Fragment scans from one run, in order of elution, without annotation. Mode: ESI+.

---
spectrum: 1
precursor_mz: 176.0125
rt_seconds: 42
productMz: [106.992, 126.977, 128.023, 132.075, 138.952, 139.001, 141.090, 144.044, 151.937, 156.970, 158.003, 158.085, 160.077, 170.070, 170.958, 176.011]
ab: [220, 165, 110, 80, 80, 144, 97, 157, 76, 85, 165, 72, 999, 144, 72, 135]

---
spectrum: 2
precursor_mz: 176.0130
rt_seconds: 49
productMz: [84.955, 124.850, 125.124, 125.985, 147.990, 150.046, 156.019, 156.962, 158.002, 166.990, 167.025, 170.967]
ab: [293, 448, 189, 379, 344, 327, 620, 775, 999, 413, 431, 551]

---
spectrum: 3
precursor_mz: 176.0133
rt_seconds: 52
productMz: [84.957, 106.990, 114.974, 124.050, 125.000, 129.021, 133.009, 133.080, 137.947, 138.949, 140.959, 141.020, 148.022, 150.021, 156.939, 156.962, 159.118, 163.967, 172.967, 176.011]
ab: [180, 213, 197, 172, 131, 147, 180, 156, 311, 188, 180, 164, 221, 139, 123, 794, 262, 500, 229, 999]

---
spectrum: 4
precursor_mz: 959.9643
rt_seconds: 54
productMz: [268.920, 372.963, 408.163, 476.964, 498.501, 499.137, 508.008, 509.024, 541.313, 556.805, 673.061, 681.555, 737.329, 738.262, 764.448, 784.582, 789.964, 830.786, 833.501, 841.846, 843.971, 846.752, 870.659, 890.658, 891.720, 922.005, 932.831, 959.973]
ab: [108, 72, 72, 63, 140, 72, 149, 68, 108, 77, 131, 145, 127, 86, 77, 127, 176, 95, 77, 104, 90, 86, 99, 86, 154, 321, 104, 999]

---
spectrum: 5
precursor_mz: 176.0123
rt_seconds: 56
productMz: [99.044, 112.956, 116.979, 129.018, 135.950, 147.057, 148.028, 154.049, 154.946, 154.976, 154.995, 155.111, 156.960, 158.008, 158.079, 158.967, 166.030, 166.990, 167.022, 169.998, 170.959, 171.047]
ab: [385, 385, 343, 243, 300, 314, 285, 357, 285, 371, 271, 257, 714, 999, 328, 200, 343, 486, 257, 428, 257, 171]

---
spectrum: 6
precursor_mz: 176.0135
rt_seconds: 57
productMz: [84.956, 106.992, 116.988, 132.035, 140.962, 148.975, 156.946, 156.965, 158.002, 159.049, 174.009, 176.015]
ab: [193, 564, 290, 274, 387, 467, 306, 693, 548, 322, 403, 999]

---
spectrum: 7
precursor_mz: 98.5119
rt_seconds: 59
productMz: [77.995, 87.004, 91.026, 95.007, 96.008]
ab: [426, 999, 341, 439, 439]

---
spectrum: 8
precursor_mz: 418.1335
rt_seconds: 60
productMz: [136.072, 152.072, 170.078, 170.090, 170.980, 249.066, 259.009, 259.169, 278.096, 320.876, 323.879, 329.031, 337.991, 349.045, 353.059, 356.132, 360.924, 373.048, 373.454, 374.134, 379.453, 379.967, 385.108, 388.098, 400.123, 406.784, 416.154, 418.137]
ab: [89, 99, 75, 95, 82, 72, 75, 95, 85, 143, 78, 85, 133, 116, 89, 174, 126, 85, 85, 106, 116, 72, 78, 89, 75, 82, 85, 999]

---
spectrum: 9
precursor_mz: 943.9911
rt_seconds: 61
productMz: [206.031, 392.469, 418.969, 454.926, 456.901, 468.965, 474.120, 493.765, 498.491, 523.281, 523.462, 691.758, 731.881, 750.653, 761.665, 768.008, 775.919, 783.898, 792.686, 807.401, 808.048, 815.383, 851.841, 902.003, 922.029, 931.190, 941.003, 943.993]
ab: [55, 83, 45, 67, 45, 67, 40, 67, 40, 64, 57, 48, 43, 40, 105, 43, 59, 33, 38, 45, 33, 45, 59, 57, 31, 38, 88, 999]

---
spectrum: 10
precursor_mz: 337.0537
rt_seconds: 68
productMz: [97.061, 105.033, 122.026, 148.034, 161.130, 165.062, 175.146, 198.999, 205.943, 212.066, 215.012, 219.038, 230.086, 234.964, 252.822, 263.014, 279.018, 280.010, 282.005, 285.012, 290.085, 299.937, 301.114, 312.930, 316.026, 316.095, 319.046, 337.051]
ab: [43, 87, 37, 42, 25, 37, 40, 34, 43, 53, 48, 28, 28, 34, 26, 28, 26, 33, 26, 26, 40, 39, 37, 57, 31, 28, 28, 999]

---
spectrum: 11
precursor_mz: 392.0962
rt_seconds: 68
productMz: [105.031, 105.069, 119.048, 141.000, 146.116, 147.041, 148.077, 163.031, 168.045, 213.021, 229.045, 230.049, 231.049, 257.033, 258.044, 271.077, 290.130, 305.048, 308.055, 308.146, 308.174, 309.011, 313.084, 334.009, 367.194, 368.874, 385.042, 392.092]
ab: [76, 79, 155, 494, 88, 312, 76, 93, 99, 380, 88, 751, 105, 164, 105, 82, 102, 91, 85, 134, 184, 82, 79, 79, 91, 93, 85, 999]

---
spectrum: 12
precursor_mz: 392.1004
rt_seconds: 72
productMz: [85.029, 127.031, 137.079, 141.000, 142.008, 143.035, 161.061, 169.043, 174.042, 189.078, 197.111, 212.051, 212.978, 213.026, 214.062, 229.086, 230.049, 234.080, 255.024, 281.041, 308.140, 308.170, 336.843, 353.783, 364.079, 372.169, 374.189, 376.224]
ab: [253, 195, 136, 999, 268, 195, 117, 132, 141, 195, 190, 146, 122, 366, 127, 146, 736, 273, 132, 141, 502, 375, 132, 122, 132, 132, 132, 132]

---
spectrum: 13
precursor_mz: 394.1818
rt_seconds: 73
productMz: [83.045, 140.999, 145.056, 146.089, 146.116, 150.028, 171.073, 188.107, 204.065, 213.022, 230.047, 232.096, 234.046, 234.076, 239.023, 245.070, 260.963, 268.037, 290.158, 293.037, 308.145, 333.033, 337.019, 360.248, 374.227, 377.239, 389.234, 394.183]
ab: [91, 160, 85, 78, 109, 78, 85, 115, 103, 91, 97, 359, 127, 356, 87, 85, 94, 97, 139, 91, 897, 91, 85, 87, 154, 106, 87, 999]

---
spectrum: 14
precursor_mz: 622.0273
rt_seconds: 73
productMz: [81.071, 85.030, 147.043, 277.055, 287.948, 329.956, 347.024, 351.975, 375.165, 402.075, 405.035, 413.969, 429.127, 445.145, 454.871, 457.682, 480.422, 488.167, 510.506, 529.124, 536.959, 539.992, 540.051, 541.000, 544.930, 570.899, 619.287, 622.031]
ab: [62, 52, 205, 49, 60, 52, 49, 60, 52, 49, 60, 73, 58, 50, 56, 67, 60, 54, 77, 58, 63, 99, 52, 49, 50, 82, 50, 999]

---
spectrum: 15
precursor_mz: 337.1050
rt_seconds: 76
productMz: [119.049, 119.084, 134.060, 142.022, 145.106, 147.045, 151.074, 156.104, 159.110, 164.064, 165.053, 175.041, 199.014, 201.054, 213.056, 215.098, 224.038, 231.096, 232.066, 245.983, 264.096, 265.005, 286.046, 292.052, 299.148, 300.065, 335.106, 337.107]
ab: [65, 55, 44, 55, 67, 502, 42, 54, 71, 35, 44, 35, 45, 35, 44, 44, 52, 47, 47, 42, 49, 49, 44, 54, 49, 50, 42, 999]

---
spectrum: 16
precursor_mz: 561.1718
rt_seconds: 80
productMz: [118.063, 146.060, 147.042, 159.092, 188.070, 189.073, 189.952, 205.097, 206.100, 336.106, 347.019, 413.974, 541.035, 559.128]
ab: [35, 112, 292, 26, 694, 75, 23, 999, 115, 21, 24, 22, 23, 46]

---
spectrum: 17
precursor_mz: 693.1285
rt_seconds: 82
productMz: [85.027, 144.962, 147.042, 148.044, 177.057, 221.039, 233.026, 247.051, 263.013, 337.052, 337.094, 338.052, 376.075, 379.063, 380.068, 383.074, 441.015, 503.074, 533.056, 533.095, 533.533, 587.060]
ab: [26, 27, 222, 35, 26, 28, 169, 21, 22, 273, 66, 26, 23, 999, 85, 27, 30, 30, 25, 30, 20, 25]

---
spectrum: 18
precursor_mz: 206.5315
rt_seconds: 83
productMz: [83.049, 98.976, 104.017, 105.033, 106.035, 116.976, 118.058, 129.067, 132.041, 132.991, 139.075, 142.066, 144.072, 146.053, 147.063, 148.926, 168.971, 169.071, 174.985, 176.983, 178.045, 186.957, 188.069, 189.060, 190.100, 192.996, 200.015, 202.985]
ab: [780, 204, 262, 795, 146, 153, 139, 124, 153, 277, 248, 182, 131, 168, 124, 117, 241, 226, 605, 168, 197, 131, 999, 139, 139, 182, 197, 204]

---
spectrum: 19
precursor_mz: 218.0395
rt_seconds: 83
productMz: [83.029, 84.052, 86.978, 88.037, 95.052, 98.978, 105.033, 106.034, 114.971, 116.987, 124.989, 132.981, 134.042, 135.001, 137.024, 147.041, 148.930, 161.012, 165.020, 174.992, 175.025, 176.991, 185.042, 193.007, 195.016, 207.032, 208.999, 211.018]
ab: [93, 58, 77, 56, 77, 82, 999, 111, 111, 138, 53, 111, 122, 122, 95, 98, 74, 72, 80, 212, 74, 56, 53, 66, 90, 103, 95, 77]

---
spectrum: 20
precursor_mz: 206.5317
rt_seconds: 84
productMz: [104.988, 105.033, 114.971, 131.972, 132.079, 134.998, 148.092, 156.980, 158.992, 174.037, 179.059, 182.052, 185.022, 187.057, 187.079, 187.108, 188.070, 203.033]
ab: [90, 999, 81, 77, 274, 111, 180, 86, 159, 133, 90, 116, 90, 111, 99, 111, 326, 73]

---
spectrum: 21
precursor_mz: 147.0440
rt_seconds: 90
productMz: [118.034, 119.048, 125.031, 142.983, 147.042]
ab: [119, 80, 141, 128, 999]

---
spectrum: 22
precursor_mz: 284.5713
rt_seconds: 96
productMz: [85.032, 110.975, 127.042, 132.957, 140.984, 146.023, 156.026, 162.042, 163.039, 163.078, 164.041, 201.009, 203.027, 204.021, 212.036, 219.008, 237.026, 255.013, 261.015, 264.062, 271.990, 273.030, 273.060, 273.085, 274.061, 274.090, 278.976, 279.017]
ab: [95, 84, 52, 70, 47, 46, 51, 47, 999, 49, 169, 118, 113, 49, 47, 127, 116, 61, 47, 118, 61, 98, 360, 118, 66, 58, 51, 49]

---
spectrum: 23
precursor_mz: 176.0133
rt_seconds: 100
productMz: [92.947, 95.083, 97.004, 103.057, 125.002, 132.041, 132.081, 134.939, 144.910, 145.027, 147.040, 149.062, 158.003, 159.118, 170.042, 171.813, 176.012]
ab: [137, 225, 225, 313, 313, 245, 206, 196, 294, 999, 186, 372, 235, 598, 245, 127, 685]

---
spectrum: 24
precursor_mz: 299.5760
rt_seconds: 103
productMz: [88.043, 124.990, 133.026, 145.049, 147.003, 165.056, 166.207, 188.981, 189.007, 193.047, 194.059, 200.991, 206.031, 207.037, 215.023, 219.013, 231.105, 234.025, 237.024, 267.020, 269.990, 270.062, 272.075, 272.994, 279.061, 288.065, 288.102, 289.008]
ab: [159, 276, 146, 196, 125, 134, 213, 150, 213, 519, 163, 125, 159, 130, 146, 134, 192, 138, 176, 130, 222, 318, 134, 176, 999, 222, 134, 272]

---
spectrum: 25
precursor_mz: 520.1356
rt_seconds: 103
productMz: [85.029, 147.070, 174.079, 177.055, 193.048, 194.053, 195.054, 198.063, 203.020, 207.067, 208.066, 209.045, 210.042, 215.031, 219.019, 233.030, 237.023, 309.027, 331.098, 335.055, 355.103, 356.099, 357.109, 375.076, 411.055, 501.126, 501.167, 520.136]
ab: [40, 43, 24, 73, 999, 217, 29, 28, 28, 29, 27, 167, 24, 179, 45, 38, 42, 61, 194, 24, 376, 58, 28, 25, 44, 35, 54, 669]

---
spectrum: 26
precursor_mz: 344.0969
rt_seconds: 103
productMz: [91.055, 105.032, 106.037, 106.068, 113.982, 134.027, 134.059, 135.062, 147.045, 152.072, 157.126, 161.046, 177.054, 205.010, 219.065, 237.031, 237.103, 250.918, 251.928, 269.073, 273.010, 294.064, 308.226, 311.081, 326.091, 326.234, 332.232, 344.096]
ab: [35, 45, 32, 32, 32, 60, 999, 60, 90, 35, 51, 44, 83, 40, 35, 39, 33, 36, 35, 36, 36, 128, 36, 41, 96, 35, 39, 181]

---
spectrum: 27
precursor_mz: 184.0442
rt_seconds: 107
productMz: [91.053, 92.056, 97.947, 97.967, 111.962, 113.964, 117.972, 124.009, 134.976, 138.045, 141.957, 148.977, 159.969, 161.976, 162.102, 164.093, 167.071, 167.980, 172.941, 174.971, 177.983]
ab: [118, 49, 69, 182, 64, 141, 43, 98, 90, 104, 269, 40, 999, 72, 61, 104, 66, 130, 46, 52, 118]

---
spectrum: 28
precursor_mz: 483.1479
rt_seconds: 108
productMz: [132.957, 151.006, 161.057, 179.071, 185.044, 191.043, 192.042, 201.047, 203.050, 222.160, 234.115, 264.057, 289.039, 303.091, 307.151, 314.140, 318.068, 321.090, 322.104, 326.073, 364.170, 365.123, 411.086, 450.903, 452.695, 480.185, 481.167, 483.147]
ab: [58, 75, 159, 116, 135, 68, 62, 62, 329, 62, 64, 66, 60, 64, 62, 75, 99, 591, 103, 56, 56, 66, 81, 70, 79, 83, 145, 999]

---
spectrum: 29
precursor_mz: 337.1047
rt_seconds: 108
productMz: [79.054, 105.033, 119.033, 121.024, 149.060, 176.008, 176.032, 176.070, 177.077, 190.033, 190.091, 220.057, 224.023, 233.067, 245.116, 246.038, 252.074, 299.907, 301.025, 304.136, 312.039, 313.200, 315.085, 317.941, 318.118, 335.096, 335.129, 337.107]
ab: [33, 33, 41, 33, 36, 47, 41, 601, 59, 51, 36, 41, 36, 36, 37, 42, 45, 33, 56, 35, 33, 41, 40, 33, 41, 65, 46, 999]

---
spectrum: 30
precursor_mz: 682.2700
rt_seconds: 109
productMz: [121.064, 145.046, 152.107, 175.039, 207.064, 208.066, 209.074, 215.102, 240.086, 247.071, 248.104, 267.061, 277.860, 282.090, 351.108, 354.075, 369.122, 370.129, 379.004, 421.089, 484.204, 495.130, 511.084, 520.220, 601.442, 603.604, 679.211, 682.271]
ab: [87, 27, 81, 155, 850, 76, 32, 28, 29, 31, 31, 28, 29, 28, 99, 32, 140, 32, 36, 30, 28, 30, 35, 147, 29, 28, 40, 999]

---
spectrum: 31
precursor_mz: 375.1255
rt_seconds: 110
productMz: [81.069, 135.049, 137.061, 154.058, 158.084, 177.051, 188.016, 199.099, 200.046, 200.072, 202.085, 214.078, 219.096, 229.089, 230.117, 232.896, 256.096, 269.043, 272.125, 275.128, 303.138, 320.844, 322.691, 324.264, 333.060, 341.895, 354.880, 375.124]
ab: [83, 69, 127, 64, 81, 130, 64, 88, 88, 69, 88, 69, 71, 88, 135, 115, 83, 73, 81, 95, 81, 76, 76, 73, 71, 69, 174, 999]

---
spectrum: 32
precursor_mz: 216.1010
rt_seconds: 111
productMz: [91.080, 98.068, 102.972, 105.022, 115.025, 131.046, 132.055, 143.995, 147.075, 159.044, 165.087, 170.043, 171.086, 172.093, 173.082, 174.026, 174.088, 175.096, 179.107, 193.058, 197.008, 201.006, 208.930, 214.047, 216.099]
ab: [31, 42, 26, 28, 41, 33, 29, 54, 34, 33, 52, 96, 63, 46, 275, 60, 171, 26, 29, 52, 28, 29, 28, 54, 999]

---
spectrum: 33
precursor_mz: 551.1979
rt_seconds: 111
productMz: [85.030, 127.037, 146.060, 147.044, 161.134, 168.061, 175.038, 177.055, 179.039, 200.070, 201.160, 203.183, 207.064, 208.069, 218.079, 219.163, 289.055, 308.096, 338.109, 351.113, 369.112, 420.659, 489.182, 526.980, 527.489, 529.199, 548.234, 549.235]
ab: [53, 40, 40, 47, 40, 38, 327, 89, 43, 89, 36, 62, 999, 99, 102, 41, 38, 66, 36, 49, 162, 51, 42, 48, 45, 41, 145, 54]

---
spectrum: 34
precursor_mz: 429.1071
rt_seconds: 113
productMz: [93.103, 161.131, 162.131, 171.029, 179.138, 188.122, 203.059, 207.054, 222.083, 231.091, 241.046, 253.113, 254.112, 271.120, 272.124, 279.096, 295.132, 297.103, 298.174, 313.132, 315.114, 316.113, 325.093, 333.117, 343.099, 351.135, 357.107, 402.118]
ab: [64, 216, 93, 113, 76, 80, 76, 74, 82, 115, 128, 565, 70, 653, 115, 115, 144, 309, 68, 76, 999, 150, 74, 109, 76, 66, 91, 86]

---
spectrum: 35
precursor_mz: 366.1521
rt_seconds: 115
productMz: [102.054, 122.025, 131.048, 145.028, 147.043, 160.099, 161.123, 175.038, 175.152, 176.038, 199.036, 201.159, 203.066, 207.062, 207.902, 217.086, 227.070, 232.055, 233.232, 245.080, 246.088, 271.242, 279.062, 333.027, 346.259, 348.284, 364.272, 366.151]
ab: [56, 39, 41, 44, 52, 43, 40, 999, 40, 94, 47, 41, 129, 204, 44, 76, 114, 39, 41, 813, 41, 45, 44, 65, 71, 47, 88, 158]

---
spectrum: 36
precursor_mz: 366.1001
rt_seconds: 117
productMz: [93.070, 119.070, 119.083, 134.061, 135.111, 143.001, 159.047, 160.045, 175.037, 176.043, 191.034, 198.064, 200.040, 203.069, 204.794, 210.071, 217.088, 227.067, 245.052, 245.081, 246.086, 319.073, 342.162, 343.036, 355.090, 356.079, 364.267, 366.095]
ab: [37, 34, 33, 55, 39, 37, 61, 37, 999, 151, 43, 44, 37, 106, 44, 37, 76, 62, 108, 661, 138, 34, 44, 39, 37, 38, 47, 260]

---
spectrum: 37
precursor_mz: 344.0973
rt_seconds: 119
productMz: [79.052, 91.053, 101.019, 116.986, 122.032, 133.045, 134.060, 135.062, 137.054, 137.092, 163.037, 163.073, 165.072, 179.062, 197.042, 209.085, 236.049, 251.099, 260.046, 267.058, 300.104, 313.143, 314.222, 325.088, 326.099, 327.085, 342.070, 344.098]
ab: [38, 186, 34, 49, 53, 39, 999, 85, 41, 34, 34, 106, 50, 35, 45, 50, 41, 45, 39, 38, 35, 52, 42, 39, 39, 46, 54, 210]

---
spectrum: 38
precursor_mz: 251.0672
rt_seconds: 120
productMz: [81.070, 110.073, 116.985, 118.065, 120.081, 121.079, 128.047, 128.062, 131.055, 146.059, 147.040, 150.032, 162.134, 166.088, 184.082, 188.048, 188.071, 191.018, 192.063, 193.065, 203.177, 206.082, 207.085, 209.003, 219.018, 228.055, 233.106, 234.952]
ab: [43, 39, 47, 44, 707, 39, 44, 61, 51, 112, 53, 39, 39, 75, 40, 68, 242, 39, 158, 53, 53, 999, 71, 39, 58, 57, 43, 111]

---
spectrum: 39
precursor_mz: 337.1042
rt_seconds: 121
productMz: [135.082, 147.041, 178.052, 183.124, 191.033, 193.047, 207.063, 208.057, 210.049, 213.982, 220.063, 222.041, 224.037, 236.004, 238.073, 239.073, 240.054, 246.043, 249.091, 258.078, 282.064, 294.920, 312.067, 312.927, 314.922, 326.047, 335.102, 337.107]
ab: [61, 87, 83, 65, 61, 61, 67, 109, 83, 71, 135, 125, 73, 65, 161, 85, 107, 85, 71, 75, 71, 67, 67, 103, 65, 85, 87, 999]

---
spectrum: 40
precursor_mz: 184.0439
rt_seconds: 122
productMz: [91.053, 92.063, 97.967, 113.963, 119.018, 131.050, 131.973, 133.042, 133.993, 134.170, 136.953, 137.092, 141.959, 142.982, 148.973, 159.968, 160.980, 162.094, 164.944, 170.032, 170.962, 171.018, 171.043, 172.971, 173.967, 177.982, 178.060, 184.044]
ab: [80, 98, 220, 460, 164, 117, 422, 108, 253, 61, 103, 103, 235, 361, 89, 999, 141, 108, 89, 136, 160, 80, 122, 84, 141, 291, 127, 108]

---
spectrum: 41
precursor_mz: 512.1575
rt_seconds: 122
productMz: [134.059, 145.100, 159.042, 175.038, 187.038, 187.072, 191.074, 201.059, 229.087, 230.089, 281.083, 391.133, 429.258, 512.164]
ab: [25, 25, 36, 122, 96, 24, 34, 36, 999, 119, 24, 173, 21, 33]

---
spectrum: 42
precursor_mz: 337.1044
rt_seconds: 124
productMz: [116.975, 143.068, 147.041, 163.011, 170.067, 173.088, 177.009, 190.125, 200.038, 200.062, 202.086, 206.123, 208.975, 213.042, 219.205, 233.046, 243.069, 247.006, 258.897, 259.083, 285.069, 290.000, 297.081, 308.909, 312.932, 314.955, 333.110, 337.103]
ab: [52, 56, 124, 66, 52, 59, 72, 54, 66, 102, 56, 54, 54, 66, 61, 63, 95, 61, 79, 63, 68, 63, 81, 52, 138, 50, 61, 999]

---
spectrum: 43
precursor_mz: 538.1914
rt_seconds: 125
productMz: [137.061, 141.018, 148.064, 152.072, 152.108, 175.035, 176.042, 207.064, 216.063, 219.064, 227.067, 265.146, 283.082, 313.070, 315.096, 326.742, 335.095, 377.118, 379.995, 412.458, 442.487, 480.733, 498.469, 518.194, 521.199, 535.180, 536.118, 538.195]
ab: [141, 137, 181, 207, 118, 300, 259, 314, 141, 181, 155, 144, 170, 137, 159, 163, 148, 314, 126, 141, 189, 137, 130, 130, 144, 196, 155, 999]

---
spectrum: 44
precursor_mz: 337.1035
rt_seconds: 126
productMz: [109.029, 116.988, 147.001, 163.152, 177.057, 181.982, 203.021, 207.035, 207.062, 216.978, 233.057, 237.027, 240.944, 248.987, 251.067, 255.043, 272.059, 277.066, 295.198, 296.044, 305.076, 308.912, 312.927, 313.046, 326.084, 334.874, 335.094, 337.106]
ab: [33, 32, 37, 29, 61, 32, 35, 31, 91, 30, 31, 37, 30, 30, 51, 39, 88, 40, 32, 54, 37, 36, 46, 43, 34, 51, 121, 999]

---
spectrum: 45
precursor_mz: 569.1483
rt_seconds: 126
productMz: [109.028, 127.040, 145.049, 148.075, 180.068, 205.026, 207.068, 218.086, 227.053, 230.116, 237.026, 249.057, 249.077, 271.042, 281.078, 289.054, 295.185, 321.095, 325.123, 405.035, 407.129, 442.108, 471.903, 484.701, 494.203, 525.170, 567.115, 569.147]
ab: [44, 64, 76, 66, 27, 28, 59, 31, 109, 29, 29, 38, 37, 102, 31, 160, 62, 249, 29, 30, 38, 33, 27, 41, 27, 29, 35, 999]

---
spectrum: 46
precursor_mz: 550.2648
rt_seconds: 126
productMz: [121.065, 122.070, 133.971, 145.049, 152.102, 153.110, 158.080, 163.061, 163.078, 173.095, 177.054, 186.064, 191.105, 192.111, 203.071, 204.078, 207.068, 209.117, 219.104, 220.025, 223.094, 225.968, 258.114, 295.195, 379.070, 432.889, 547.231, 550.269]
ab: [185, 137, 81, 68, 81, 48, 69, 47, 75, 65, 130, 51, 113, 47, 394, 73, 79, 59, 88, 49, 68, 57, 55, 59, 51, 64, 55, 999]

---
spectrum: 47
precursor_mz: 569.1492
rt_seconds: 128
productMz: [145.029, 162.022, 170.025, 179.048, 191.033, 203.038, 203.083, 204.035, 209.074, 216.051, 219.064, 220.070, 233.066, 244.067, 258.113, 261.072, 271.047, 299.088, 308.093, 309.090, 321.091, 366.041, 375.110, 407.097, 439.111, 440.121, 567.125, 569.156]
ab: [62, 120, 116, 489, 217, 104, 62, 73, 78, 69, 859, 252, 73, 64, 75, 203, 113, 83, 999, 102, 101, 68, 66, 81, 359, 137, 102, 650]

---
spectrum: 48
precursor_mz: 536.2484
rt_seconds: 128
productMz: [121.028, 121.063, 122.031, 122.070, 128.073, 147.048, 152.107, 163.037, 167.070, 205.086, 207.065, 208.065, 223.096, 224.100, 229.083, 281.078, 299.079, 325.126, 355.119, 367.142, 385.150, 396.152, 418.122, 447.107, 514.225, 534.201, 534.231, 536.250]
ab: [128, 49, 16, 17, 18, 13, 70, 13, 15, 23, 78, 13, 260, 36, 17, 18, 14, 15, 16, 28, 18, 12, 12, 12, 12, 12, 16, 999]

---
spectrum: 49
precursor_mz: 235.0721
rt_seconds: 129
productMz: [85.028, 124.989, 128.982, 129.054, 147.063, 148.052, 158.997, 161.012, 161.052, 171.016, 171.047, 175.036, 177.007, 178.854, 179.037, 181.043, 186.104, 187.035, 189.010, 197.046, 201.010, 201.164, 203.070, 219.200, 221.036, 230.093, 231.101, 235.074]
ab: [196, 36, 36, 142, 47, 52, 61, 60, 42, 46, 408, 70, 79, 37, 76, 38, 125, 93, 44, 115, 108, 40, 314, 53, 46, 256, 47, 999]

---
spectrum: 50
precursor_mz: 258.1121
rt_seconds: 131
productMz: [105.033, 121.028, 121.064, 122.067, 136.077, 138.092, 139.088, 145.051, 161.060, 166.970, 176.117, 177.051, 179.004, 189.052, 201.053, 203.073, 205.051, 216.940, 217.048, 227.068, 229.052, 230.053, 231.060, 234.945, 240.098, 244.073, 252.953, 258.110]
ab: [86, 233, 476, 55, 41, 242, 37, 27, 25, 24, 25, 48, 25, 66, 41, 43, 97, 34, 69, 48, 52, 29, 48, 37, 73, 45, 66, 999]

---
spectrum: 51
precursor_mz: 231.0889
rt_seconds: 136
productMz: [106.067, 131.048, 132.052, 133.066, 134.061, 145.052, 148.992, 150.057, 155.080, 158.104, 159.039, 163.039, 167.035, 170.070, 175.040, 176.042, 176.956, 183.015, 184.076, 186.931, 193.016, 193.993, 199.084, 201.041, 208.073, 214.057, 226.284, 229.084]
ab: [216, 150, 209, 131, 287, 183, 209, 248, 202, 196, 464, 163, 300, 248, 176, 999, 131, 222, 137, 196, 163, 300, 157, 229, 320, 202, 189, 157]

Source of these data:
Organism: Citrus sinensis
Mass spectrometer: maXis 4G
Preparation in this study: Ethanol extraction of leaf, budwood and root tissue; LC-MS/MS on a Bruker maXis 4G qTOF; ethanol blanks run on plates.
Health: Survivor
Extract: ethanol
Disease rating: 1.5
Strain: Parson Brown scion
Genotype: rootstock Sour Orange
Setting: orchard grove
Material: Roots
Data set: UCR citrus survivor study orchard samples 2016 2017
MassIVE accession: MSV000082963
